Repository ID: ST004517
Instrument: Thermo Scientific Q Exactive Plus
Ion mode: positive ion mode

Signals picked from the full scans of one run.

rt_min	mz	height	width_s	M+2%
11.27	567.517	5.7e5	4	-
11.27	559.185	5.7e5	3	-
11.27	576.198	5.5e5	2	-
11.27	682.430	5.4e5	3	-
11.27	682.229	5.3e5	4	-
11.27	561.841	5.1e5	3	-
11.27	557.340	4.9e5	3	-
11.28	601.690	3.1e6	4	-
11.28	542.988	2.2e6	3	-
11.28	586.206	1.5e6	3	-
11.28	425.310	1.2e6	15	-
11.28	586.373	1.1e6	3	-
11.28	596.015	1.1e6	4	-
11.28	584.664	9.7e5	4	-
11.28	590.339	9.3e5	3	-
11.28	531.638	8.8e5	3	-
11.28	537.313	8.2e5	4	-
11.28	578.700	7.8e5	3	-
11.28	518.298	7.4e5	5	-
11.28	580.530	5.9e5	2	-
11.28	525.962	5.7e5	4	-
11.28	574.854	5.3e5	3	-
11.28	583.535	5.2e5	2	-
11.28	576.030	5.2e5	3	-
11.28	583.367	4.7e5	3	-
11.28	580.696	4.7e5	3	-
11.29	616.365	2.9e6	4	-
11.29	593.543	1.5e6	3	-
11.29	424.306	1.5e6	3	-
11.29	593.710	1.4e6	3	-
11.29	605.015	9.6e5	4	-
11.29	610.690	9.2e5	4	-
11.29	371.258	8.5e5	3	-
11.29	593.375	7.4e5	2	-
11.29	546.313	7.3e5	4	-
11.29	599.338	6.9e5	3	-
11.29	577.335	6.3e5	5	-
11.29	456.317	5.2e5	10	-
11.31	557.664	2.0e6	4	-
11.31	600.881	1.4e6	3	-
